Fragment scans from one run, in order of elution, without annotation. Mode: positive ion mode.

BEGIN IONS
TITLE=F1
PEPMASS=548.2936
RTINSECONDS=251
83.048 29
283.170 35
291.122 25
311.162 42
329.175 27
371.190 16
431.205 100
432.208 26
471.234 95
472.240 24
END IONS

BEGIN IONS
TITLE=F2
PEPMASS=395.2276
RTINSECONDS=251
83.049 23
195.123 18
249.162 20
265.157 28
269.188 16
279.176 27
293.153 100
297.182 45
311.168 25
393.204 17
END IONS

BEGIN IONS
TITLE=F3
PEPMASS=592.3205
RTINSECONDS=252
83.049 48
265.159 17
267.175 23
293.155 100
294.157 30
295.168 34
311.163 39
313.179 26
353.176 19
515.263 45
END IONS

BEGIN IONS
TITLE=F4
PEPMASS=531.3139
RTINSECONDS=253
249.159 23
267.178 30
270.192 19
277.164 46
280.184 26
295.170 100
296.172 20
298.186 38
313.177 49
316.197 34
END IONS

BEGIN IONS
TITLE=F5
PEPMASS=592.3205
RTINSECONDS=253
83.049 56
267.174 35
285.185 17
293.154 100
294.157 34
295.168 43
311.165 41
313.179 39
515.263 65
516.266 25
END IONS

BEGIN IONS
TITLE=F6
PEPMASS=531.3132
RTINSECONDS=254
83.050 23
249.163 52
253.160 27
277.156 28
281.153 20
295.170 100
295.199 25
296.172 23
297.186 33
313.178 72
END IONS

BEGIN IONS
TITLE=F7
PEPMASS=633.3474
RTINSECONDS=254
83.048 29
88.074 39
267.176 26
293.153 100
294.162 27
295.167 20
311.164 19
313.177 20
495.235 27
515.256 43
END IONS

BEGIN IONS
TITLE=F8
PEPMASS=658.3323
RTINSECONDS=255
121.065 100
267.174 34
277.159 12
285.185 26
295.168 40
313.179 53
314.184 14
355.188 12
581.271 52
582.276 19
END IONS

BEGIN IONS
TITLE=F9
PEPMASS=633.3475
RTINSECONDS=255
83.049 48
88.074 63
242.294 27
267.171 50
293.152 100
295.166 41
311.163 44
313.170 28
495.230 44
515.261 34
END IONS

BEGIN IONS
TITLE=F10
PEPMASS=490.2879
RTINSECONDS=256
267.174 8
277.159 4
285.185 3
295.170 24
296.173 5
313.181 100
314.184 23
315.185 3
355.188 2
473.253 7
END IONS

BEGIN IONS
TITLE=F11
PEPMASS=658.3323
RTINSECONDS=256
121.065 100
161.096 12
267.175 34
285.185 20
295.169 41
313.180 46
314.183 12
373.201 13
581.274 51
582.277 20
END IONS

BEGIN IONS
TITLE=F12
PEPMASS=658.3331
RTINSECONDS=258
121.066 100
161.097 13
267.175 36
285.185 23
295.170 42
313.180 52
355.190 13
373.201 16
581.275 69
582.276 22
END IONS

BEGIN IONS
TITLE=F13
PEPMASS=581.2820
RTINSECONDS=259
121.065 100
161.097 16
225.128 23
267.175 45
285.184 32
295.169 64
296.172 14
313.181 64
331.191 14
503.263 26
END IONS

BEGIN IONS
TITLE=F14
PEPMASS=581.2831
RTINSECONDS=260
121.065 100
122.068 10
161.096 11
229.160 14
267.175 29
285.184 23
295.169 44
313.179 42
331.188 10
503.260 15
END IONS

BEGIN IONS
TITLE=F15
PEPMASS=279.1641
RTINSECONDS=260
91.055 2
105.069 3
117.070 3
149.024 100
150.027 8
167.032 3
205.090 3
233.133 9
234.135 3
END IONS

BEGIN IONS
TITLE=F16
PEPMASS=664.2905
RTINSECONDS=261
121.065 28
122.068 7
267.173 5
295.169 9
313.179 7
437.192 15
603.255 100
603.338 4
604.258 38
605.263 8
END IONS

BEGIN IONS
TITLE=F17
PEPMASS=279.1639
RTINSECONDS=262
91.054 3
117.072 3
149.024 100
150.028 9
205.085 3
233.132 7
END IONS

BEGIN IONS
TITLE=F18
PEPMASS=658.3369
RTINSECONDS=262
121.067 100
267.176 32
285.186 20
295.171 44
313.181 57
331.191 12
355.191 12
373.201 15
581.277 66
582.279 26
END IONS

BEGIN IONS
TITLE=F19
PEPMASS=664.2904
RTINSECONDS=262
121.065 28
122.068 8
267.175 5
295.169 8
313.179 8
437.193 14
603.256 100
604.259 38
605.259 9
664.281 19
END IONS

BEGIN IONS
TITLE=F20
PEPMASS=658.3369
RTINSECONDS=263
121.067 100
267.176 35
285.186 21
295.171 45
313.181 63
331.191 13
355.191 13
373.202 15
581.276 66
582.278 21
END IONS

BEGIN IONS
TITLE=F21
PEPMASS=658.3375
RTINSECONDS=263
121.067 100
267.175 35
285.186 20
295.171 48
313.181 63
331.190 12
355.190 13
373.201 16
581.276 66
582.279 37
END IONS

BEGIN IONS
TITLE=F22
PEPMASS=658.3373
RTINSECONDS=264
121.067 100
267.175 39
285.185 23
295.170 52
313.181 68
331.190 13
355.191 14
373.201 19
581.276 69
582.279 37
END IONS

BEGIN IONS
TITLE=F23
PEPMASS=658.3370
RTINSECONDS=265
121.067 100
267.176 36
285.186 22
295.171 51
313.181 67
331.191 13
355.191 14
373.202 17
581.277 72
582.279 27
END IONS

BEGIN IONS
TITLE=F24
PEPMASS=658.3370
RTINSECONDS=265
121.067 100
161.097 11
267.175 31
285.186 19
295.171 41
313.181 54
355.191 11
373.201 13
581.276 53
582.279 19
END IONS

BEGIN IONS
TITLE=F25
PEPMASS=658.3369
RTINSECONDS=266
121.067 100
267.176 35
285.186 21
295.171 47
313.182 61
331.191 12
355.191 13
373.202 16
581.277 68
582.280 37
END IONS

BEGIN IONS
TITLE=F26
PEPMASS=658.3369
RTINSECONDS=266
121.067 100
161.097 11
267.176 31
285.186 18
295.171 41
313.182 56
355.192 12
373.202 14
581.278 64
582.280 26
END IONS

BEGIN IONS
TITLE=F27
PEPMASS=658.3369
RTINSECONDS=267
121.067 100
161.097 11
267.175 30
285.186 18
295.170 42
313.181 55
355.190 12
373.201 14
581.276 63
582.278 25
END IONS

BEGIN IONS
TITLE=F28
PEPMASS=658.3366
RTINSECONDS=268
121.067 100
267.175 33
285.186 20
295.170 43
313.181 63
331.191 12
355.191 13
373.201 16
581.276 74
582.278 29
END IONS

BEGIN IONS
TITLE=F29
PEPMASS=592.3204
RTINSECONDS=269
83.049 51
265.158 14
267.175 26
293.154 100
294.157 32
295.168 42
311.164 38
313.179 33
515.262 59
516.266 20
END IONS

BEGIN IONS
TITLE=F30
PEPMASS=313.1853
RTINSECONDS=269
123.080 34
163.113 30
171.081 33
207.118 33
225.128 48
253.122 32
267.173 62
277.159 28
285.184 29
295.169 100
END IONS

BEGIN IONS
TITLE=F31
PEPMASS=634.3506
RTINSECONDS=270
225.123 48
265.161 41
267.176 37
293.153 100
294.159 44
295.164 94
311.155 37
312.170 46
313.175 67
515.265 61
END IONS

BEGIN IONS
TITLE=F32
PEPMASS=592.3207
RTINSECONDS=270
83.049 74
267.175 52
285.185 25
293.154 100
294.157 30
295.169 64
311.164 40
313.180 51
515.263 97
516.266 32
END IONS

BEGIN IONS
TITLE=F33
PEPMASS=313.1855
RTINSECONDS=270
163.112 24
171.079 31
207.116 30
211.112 29
225.127 32
267.175 60
277.158 27
285.186 26
295.169 100
296.173 26
END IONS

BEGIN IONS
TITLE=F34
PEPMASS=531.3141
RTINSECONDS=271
83.049 17
267.176 19
277.161 15
295.170 100
296.174 20
313.179 21
337.179 8
355.189 11
395.219 11
531.311 8
END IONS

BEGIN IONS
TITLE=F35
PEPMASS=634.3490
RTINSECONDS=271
83.049 33
267.170 56
285.184 40
293.150 59
294.159 45
295.167 100
311.162 30
312.162 33
313.178 43
515.261 43
END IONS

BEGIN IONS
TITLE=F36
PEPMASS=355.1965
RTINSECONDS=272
121.065 6
225.127 10
239.141 5
267.175 23
277.161 5
283.144 9
295.168 53
296.162 5
313.174 6
355.193 100
END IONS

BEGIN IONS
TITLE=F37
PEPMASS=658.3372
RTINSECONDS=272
121.067 100
267.176 31
285.186 19
295.171 43
313.182 58
331.191 11
355.191 12
373.202 14
581.277 63
582.279 25
END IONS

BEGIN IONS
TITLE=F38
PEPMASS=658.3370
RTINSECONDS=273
121.067 100
267.176 31
285.186 19
295.171 40
313.182 59
331.191 11
355.191 11
373.202 14
581.277 62
582.279 25
END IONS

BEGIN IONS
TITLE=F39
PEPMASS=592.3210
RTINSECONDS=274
83.049 74
161.097 18
267.174 50
277.159 19
285.185 24
293.154 43
295.170 61
313.180 51
515.263 100
516.266 31
END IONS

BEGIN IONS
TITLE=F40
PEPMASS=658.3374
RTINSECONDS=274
121.067 100
161.097 11
267.176 31
285.186 19
295.171 43
313.182 54
355.191 11
373.202 13
581.277 50
582.279 18
END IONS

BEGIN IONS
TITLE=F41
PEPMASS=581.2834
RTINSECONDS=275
121.065 100
122.068 11
161.097 9
229.159 9
239.146 9
267.174 28
285.185 17
295.168 29
313.178 28
373.202 8
END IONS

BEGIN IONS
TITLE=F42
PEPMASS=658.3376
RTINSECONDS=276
121.067 100
161.097 11
267.176 33
285.186 19
295.171 43
313.182 60
355.191 11
373.202 13
581.276 53
582.278 20
END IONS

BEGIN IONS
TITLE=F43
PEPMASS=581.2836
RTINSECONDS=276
121.065 100
122.068 8
161.098 9
201.128 8
225.128 10
229.160 8
267.175 22
285.186 15
295.169 26
313.180 29
END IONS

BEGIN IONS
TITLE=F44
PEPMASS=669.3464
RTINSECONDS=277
121.064 100
239.143 38
267.169 46
295.167 59
313.179 92
331.195 46
373.201 29
551.260 29
581.271 70
667.231 70
END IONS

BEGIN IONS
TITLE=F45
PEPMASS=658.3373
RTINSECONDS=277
121.067 100
161.097 11
267.176 32
285.186 19
295.171 45
313.182 59
355.191 11
373.202 14
581.277 50
582.279 20
END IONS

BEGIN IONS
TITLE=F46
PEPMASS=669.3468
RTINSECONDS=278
121.065 100
267.177 38
277.160 22
285.189 31
295.169 28
313.182 65
355.197 23
551.270 23
581.276 34
667.231 47
END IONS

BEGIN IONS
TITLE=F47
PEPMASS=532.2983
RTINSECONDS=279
83.049 13
237.127 7
267.176 18
277.159 15
295.171 100
296.173 21
313.181 17
337.180 6
355.190 7
395.223 8
END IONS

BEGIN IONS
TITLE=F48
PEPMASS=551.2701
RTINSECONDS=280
119.047 35
225.163 33
229.159 57
267.174 95
285.184 60
295.170 100
311.159 34
313.177 65
373.203 35
431.207 39
END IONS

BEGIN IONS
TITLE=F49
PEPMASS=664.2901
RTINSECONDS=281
121.065 31
122.068 10
267.176 7
295.170 10
313.179 7
437.193 10
584.283 6
603.256 100
604.259 36
605.258 9
END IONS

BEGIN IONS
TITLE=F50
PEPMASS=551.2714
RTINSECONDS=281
161.095 39
249.162 28
267.173 100
285.181 41
295.167 63
313.182 64
314.191 28
331.194 40
355.190 35
373.200 28
END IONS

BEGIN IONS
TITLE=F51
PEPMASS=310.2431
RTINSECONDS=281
107.049 20
149.061 33
150.063 3
181.087 100
182.090 14
237.149 15
238.154 4
END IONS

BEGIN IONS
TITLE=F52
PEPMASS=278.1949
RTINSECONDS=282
91.053 37
105.070 18
117.069 25
149.024 60
155.086 21
179.088 15
191.087 21
205.104 18
233.134 100
234.136 22
END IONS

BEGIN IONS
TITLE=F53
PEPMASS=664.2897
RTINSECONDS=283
121.065 42
122.068 15
267.174 8
295.169 11
437.192 15
585.284 8
603.255 100
604.258 40
605.260 9
664.280 22
END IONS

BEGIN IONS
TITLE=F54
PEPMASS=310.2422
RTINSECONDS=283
107.049 27
149.061 43
150.064 7
181.086 100
182.090 13
237.148 14
238.150 2
END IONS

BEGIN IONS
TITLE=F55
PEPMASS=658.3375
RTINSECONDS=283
121.067 100
161.097 13
267.176 44
285.186 24
295.171 61
313.182 74
355.191 13
373.202 18
581.275 63
582.279 35
END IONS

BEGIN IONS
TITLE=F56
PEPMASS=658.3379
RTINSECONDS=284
121.067 100
267.176 41
285.186 22
295.171 57
313.182 71
331.191 13
355.191 13
373.201 17
581.276 62
582.279 34
END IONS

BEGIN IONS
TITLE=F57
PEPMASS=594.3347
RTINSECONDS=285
161.096 32
267.175 75
285.187 39
295.170 98
313.178 93
373.198 34
515.261 36
516.262 28
517.278 100
518.282 33
END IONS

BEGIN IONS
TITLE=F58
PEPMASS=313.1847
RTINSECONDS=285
108.056 29
136.021 20
149.059 30
182.088 45
183.118 39
207.117 22
227.143 26
267.172 44
277.161 26
295.170 100
END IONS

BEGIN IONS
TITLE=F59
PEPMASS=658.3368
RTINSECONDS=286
121.067 100
267.176 37
285.186 22
295.171 49
313.181 66
331.191 13
355.191 14
373.201 18
581.277 73
582.279 38
END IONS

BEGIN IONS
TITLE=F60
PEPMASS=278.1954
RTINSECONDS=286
91.053 17
105.068 22
117.070 30
129.068 7
149.023 100
167.035 6
191.087 17
205.091 6
233.135 82
234.136 12
END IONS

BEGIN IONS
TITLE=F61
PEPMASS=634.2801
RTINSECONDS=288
91.053 3
267.175 7
268.178 4
285.183 4
295.169 10
313.179 9
437.194 13
573.244 100
574.248 41
575.254 10
END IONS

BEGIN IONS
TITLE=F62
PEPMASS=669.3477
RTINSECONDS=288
91.055 29
229.158 29
267.172 36
285.185 35
295.170 55
313.179 100
331.189 37
373.202 22
551.260 98
667.234 22
END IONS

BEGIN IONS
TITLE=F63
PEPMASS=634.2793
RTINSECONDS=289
177.091 3
267.177 4
285.183 3
295.170 8
313.180 6
437.191 13
438.199 5
573.245 100
574.247 34
575.253 6
END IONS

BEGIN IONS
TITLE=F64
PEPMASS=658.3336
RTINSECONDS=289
121.065 100
161.097 14
267.175 37
285.186 21
295.170 47
313.181 52
355.190 14
373.200 16
581.274 44
582.277 16
END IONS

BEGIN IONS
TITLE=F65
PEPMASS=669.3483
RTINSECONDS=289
91.056 15
225.129 16
267.174 39
285.185 34
295.168 68
313.177 62
331.194 16
373.199 38
551.262 100
552.263 15
END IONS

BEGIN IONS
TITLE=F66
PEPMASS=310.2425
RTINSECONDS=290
107.049 28
108.054 4
149.061 44
150.063 5
181.087 100
182.090 10
237.149 19
238.152 2
END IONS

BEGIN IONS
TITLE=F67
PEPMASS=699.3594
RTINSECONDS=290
88.076 100
89.079 6
121.066 9
267.174 3
285.177 3
295.168 7
313.181 11
373.198 4
581.272 11
633.265 6
END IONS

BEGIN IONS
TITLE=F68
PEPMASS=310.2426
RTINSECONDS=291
107.049 28
108.052 2
149.061 43
150.063 4
181.087 100
182.089 9
237.150 17
238.151 3
END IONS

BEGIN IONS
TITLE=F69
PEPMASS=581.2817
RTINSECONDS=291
121.065 100
122.069 13
161.097 10
189.127 9
243.139 9
267.176 28
285.189 14
295.163 39
313.181 31
355.181 11
END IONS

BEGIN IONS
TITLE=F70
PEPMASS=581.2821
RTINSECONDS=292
109.098 13
121.064 100
145.100 11
161.096 14
229.117 12
239.181 13
267.179 17
285.187 23
295.167 28
313.175 40
END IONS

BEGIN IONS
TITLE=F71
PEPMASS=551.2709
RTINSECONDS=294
91.054 35
161.097 37
239.180 24
267.173 61
277.158 24
285.185 53
295.170 82
313.181 100
331.191 23
551.265 40
END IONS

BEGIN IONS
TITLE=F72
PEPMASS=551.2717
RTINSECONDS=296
91.054 22
161.097 26
267.176 88
285.186 57
295.169 89
313.180 100
314.184 23
331.191 22
373.201 22
551.272 25
END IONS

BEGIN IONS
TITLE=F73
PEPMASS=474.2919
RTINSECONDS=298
197.097 7
237.128 16
251.179 6
269.190 5
279.175 100
280.178 23
297.185 18
298.190 5
379.226 6
457.258 5
END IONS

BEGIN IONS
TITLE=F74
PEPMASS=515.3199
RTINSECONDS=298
111.078 4
249.165 7
267.172 9
277.158 8
295.169 100
313.180 17
314.183 7
335.157 4
353.172 46
355.185 13
END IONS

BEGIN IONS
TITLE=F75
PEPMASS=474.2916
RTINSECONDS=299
83.049 5
237.128 16
251.180 7
269.192 5
279.174 100
280.177 25
297.184 22
298.188 5
379.226 7
457.257 5
END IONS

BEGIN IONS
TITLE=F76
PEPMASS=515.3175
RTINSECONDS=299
111.080 9
267.181 10
277.157 10
295.169 100
296.175 5
313.180 42
314.183 6
353.169 52
354.178 6
355.191 13
END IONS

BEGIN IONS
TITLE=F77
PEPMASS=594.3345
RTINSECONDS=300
161.098 23
267.175 66
285.185 37
295.169 100
313.180 89
373.201 25
475.231 23
515.264 30
517.278 98
518.280 30
END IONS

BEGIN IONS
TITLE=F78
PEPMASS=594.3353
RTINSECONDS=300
161.096 25
267.174 67
277.158 22
285.186 39
295.170 89
313.179 94
355.189 21
373.198 23
517.279 100
518.281 33
END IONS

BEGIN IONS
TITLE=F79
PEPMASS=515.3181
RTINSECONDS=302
267.178 11
277.157 6
295.170 100
296.169 7
313.181 69
314.186 11
335.162 7
353.172 76
354.175 9
355.189 18
END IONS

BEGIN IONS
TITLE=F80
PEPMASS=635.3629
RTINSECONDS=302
267.173 10
295.168 9
296.175 6
313.178 10
437.192 21
551.267 7
573.243 100
574.246 58
575.248 9
633.271 29
END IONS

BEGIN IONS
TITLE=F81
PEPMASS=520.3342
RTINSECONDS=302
267.173 5
277.161 3
295.170 100
296.173 24
297.177 4
313.180 4
353.173 4
355.190 15
356.191 4
518.258 5
END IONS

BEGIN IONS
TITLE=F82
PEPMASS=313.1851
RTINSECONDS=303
123.081 22
147.081 20
171.080 28
211.113 22
225.127 32
249.165 20
253.121 28
267.173 30
295.171 100
296.172 24
END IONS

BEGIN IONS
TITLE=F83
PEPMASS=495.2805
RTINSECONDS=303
119.087 7
147.082 32
249.165 11
267.175 13
277.159 9
295.169 38
296.174 10
313.180 100
314.184 25
331.188 6
END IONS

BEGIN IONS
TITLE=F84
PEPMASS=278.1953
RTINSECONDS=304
84.080 9
91.054 25
105.071 28
117.070 29
149.023 82
155.085 12
191.087 10
205.104 9
233.133 100
234.133 12
END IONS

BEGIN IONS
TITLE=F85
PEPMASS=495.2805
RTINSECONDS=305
147.080 26
225.128 6
249.163 10
267.175 9
277.158 9
295.168 38
296.173 7
313.180 100
314.183 23
331.191 5
END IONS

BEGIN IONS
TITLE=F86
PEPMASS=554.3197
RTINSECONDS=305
147.081 38
227.106 13
239.179 18
267.174 69
268.177 12
277.158 12
295.169 100
296.173 21
313.179 38
314.183 11
END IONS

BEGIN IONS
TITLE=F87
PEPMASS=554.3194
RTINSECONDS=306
147.081 46
225.128 15
227.108 17
239.180 12
267.173 81
268.177 20
277.159 22
295.170 100
296.173 24
313.179 51
END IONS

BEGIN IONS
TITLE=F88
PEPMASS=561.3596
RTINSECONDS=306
147.078 16
295.173 49
296.170 11
297.180 11
313.178 12
379.172 11
395.180 94
396.183 15
543.263 9
559.268 100
END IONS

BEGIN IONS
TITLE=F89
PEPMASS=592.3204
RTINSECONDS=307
83.048 58
267.174 56
285.185 47
295.170 100
313.179 86
475.231 70
476.242 29
515.262 79
516.268 32
517.278 39
END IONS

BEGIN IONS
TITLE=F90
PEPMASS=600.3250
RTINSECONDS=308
121.065 100
121.101 8
122.068 8
199.112 8
213.128 8
269.190 27
279.175 16
297.184 39
299.165 9
315.196 17
END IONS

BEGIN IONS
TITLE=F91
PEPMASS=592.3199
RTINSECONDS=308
83.049 52
161.098 23
267.175 66
285.185 34
295.170 100
296.171 29
313.181 67
475.234 65
476.234 25
515.262 93
END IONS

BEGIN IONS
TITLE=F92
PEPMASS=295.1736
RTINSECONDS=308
161.095 31
171.079 36
188.123 38
197.098 49
197.141 59
203.108 39
211.117 90
239.104 47
249.159 39
277.160 100
END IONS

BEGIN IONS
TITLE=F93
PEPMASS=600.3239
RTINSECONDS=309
121.065 100
122.068 11
199.113 13
213.128 11
241.158 10
269.190 26
279.175 19
297.185 45
298.186 11
315.195 22
END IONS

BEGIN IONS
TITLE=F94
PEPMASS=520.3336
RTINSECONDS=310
267.176 5
295.169 100
296.172 26
297.183 5
313.180 4
353.172 7
354.177 6
355.189 16
356.191 5
518.257 12
END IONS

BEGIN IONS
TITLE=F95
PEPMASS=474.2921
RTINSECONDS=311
83.049 5
197.097 5
237.128 17
251.180 9
269.190 7
279.175 100
280.178 26
297.185 19
298.188 5
379.225 6
END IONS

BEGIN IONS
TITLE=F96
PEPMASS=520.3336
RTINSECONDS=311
267.174 4
295.169 100
296.172 23
297.181 5
313.183 4
353.172 4
354.174 6
355.191 19
356.193 4
518.255 10
END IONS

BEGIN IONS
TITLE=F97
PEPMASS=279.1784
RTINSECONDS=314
91.054 19
105.070 26
117.070 28
149.024 100
150.032 13
191.088 18
195.120 8
205.096 11
233.133 73
234.139 16
END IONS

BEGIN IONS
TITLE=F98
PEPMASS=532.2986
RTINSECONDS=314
83.048 5
237.129 5
253.124 5
267.175 13
277.160 13
295.170 100
296.172 25
313.180 9
337.182 6
355.190 16
END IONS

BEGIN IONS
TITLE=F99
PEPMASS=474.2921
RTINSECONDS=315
83.049 5
195.117 5
197.096 5
237.127 16
251.179 8
269.191 6
279.175 100
280.178 22
297.185 19
379.225 7
END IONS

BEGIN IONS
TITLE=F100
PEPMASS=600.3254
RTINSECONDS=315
121.065 100
199.112 13
213.128 11
269.190 27
279.175 19
281.153 9
297.185 49
298.188 10
315.194 19
357.206 9
END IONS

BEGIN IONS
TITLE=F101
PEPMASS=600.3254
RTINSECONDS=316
121.065 100
199.112 12
213.128 12
241.160 9
269.190 29
279.175 19
297.184 48
298.189 10
315.195 19
357.204 9
END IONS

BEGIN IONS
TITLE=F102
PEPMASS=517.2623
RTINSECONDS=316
267.173 3
277.160 4
295.169 100
313.180 9
314.182 9
335.160 3
353.172 61
354.173 11
355.189 18
425.265 3
END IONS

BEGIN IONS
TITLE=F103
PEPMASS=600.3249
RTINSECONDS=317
121.065 100
199.112 11
213.127 12
255.139 8
269.190 30
279.174 18
281.154 9
297.184 41
298.187 9
315.195 20
END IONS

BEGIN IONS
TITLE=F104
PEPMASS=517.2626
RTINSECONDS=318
267.174 6
277.158 4
295.169 100
313.181 9
314.183 8
315.188 2
335.164 4
353.172 47
354.175 11
355.190 13
END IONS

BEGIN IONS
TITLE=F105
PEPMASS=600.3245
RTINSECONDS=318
121.065 100
121.101 11
122.068 9
199.112 11
213.127 12
241.158 10
269.190 28
279.175 19
297.185 45
315.195 19
END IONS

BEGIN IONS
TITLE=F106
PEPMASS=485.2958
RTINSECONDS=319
225.133 3
267.176 6
277.158 6
295.170 100
295.221 4
296.173 26
355.189 11
409.381 3
END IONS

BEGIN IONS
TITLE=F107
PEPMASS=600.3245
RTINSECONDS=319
121.065 100
199.113 11
213.127 11
241.160 9
269.190 26
279.174 17
297.185 40
298.188 10
315.195 18
357.205 9
END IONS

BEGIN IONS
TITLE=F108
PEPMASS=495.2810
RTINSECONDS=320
119.086 6
147.081 30
225.129 5
267.174 10
277.156 5
295.169 28
296.170 7
313.180 100
314.182 22
331.190 6
END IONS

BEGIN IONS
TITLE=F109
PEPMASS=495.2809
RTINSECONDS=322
147.080 27
207.119 5
225.127 7
251.143 5
267.174 7
285.185 5
295.169 27
313.180 100
314.184 24
331.192 7
END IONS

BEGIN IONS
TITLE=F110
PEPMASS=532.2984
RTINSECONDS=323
237.127 5
267.175 18
277.160 16
278.161 5
295.169 100
296.172 21
313.180 19
337.179 15
355.188 21
356.195 6
END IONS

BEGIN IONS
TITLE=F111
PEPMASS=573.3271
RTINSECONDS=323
157.109 17
197.122 20
265.153 19
277.162 21
295.167 100
313.181 26
314.183 16
353.172 33
517.250 87
518.247 31
END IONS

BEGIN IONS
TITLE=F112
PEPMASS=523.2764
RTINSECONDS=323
121.066 100
122.068 21
199.112 25
269.190 30
279.175 28
295.171 47
296.174 55
297.184 63
315.195 20
357.198 33
END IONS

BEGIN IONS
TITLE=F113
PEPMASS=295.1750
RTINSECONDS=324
158.964 31
167.071 39
211.112 27
221.131 29
227.122 56
249.161 44
253.122 63
267.173 100
277.156 39
278.160 29
END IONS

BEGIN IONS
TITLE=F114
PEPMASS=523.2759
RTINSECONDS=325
121.064 100
199.111 13
213.127 12
269.189 15
279.173 12
295.170 17
296.176 20
297.186 45
315.199 15
357.203 12
END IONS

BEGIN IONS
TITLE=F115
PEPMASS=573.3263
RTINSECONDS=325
121.098 22
267.173 22
277.164 24
293.152 38
295.170 100
311.170 23
313.179 72
355.249 25
517.246 73
518.265 29
END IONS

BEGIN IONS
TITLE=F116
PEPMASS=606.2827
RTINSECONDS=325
121.064 4
189.051 8
267.174 6
295.169 4
313.180 3
379.187 8
545.248 100
545.318 6
546.253 38
547.254 8
END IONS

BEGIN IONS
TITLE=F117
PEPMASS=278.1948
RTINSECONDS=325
84.079 5
91.053 21
105.070 17
117.070 27
149.023 51
179.085 6
191.086 23
218.109 5
233.131 100
234.135 11
END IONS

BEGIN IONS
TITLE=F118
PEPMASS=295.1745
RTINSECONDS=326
161.097 100
169.100 44
188.118 61
214.131 37
221.129 37
225.131 72
239.120 51
253.121 52
267.174 52
277.158 49
END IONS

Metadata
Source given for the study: eudicotyledons
Acquired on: Maxis II q-TOF
Study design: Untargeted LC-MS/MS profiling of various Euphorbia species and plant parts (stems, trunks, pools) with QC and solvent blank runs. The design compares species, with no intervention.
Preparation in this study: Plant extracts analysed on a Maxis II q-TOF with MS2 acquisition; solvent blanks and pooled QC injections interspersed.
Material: stem
Data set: Various plant parts
MassIVE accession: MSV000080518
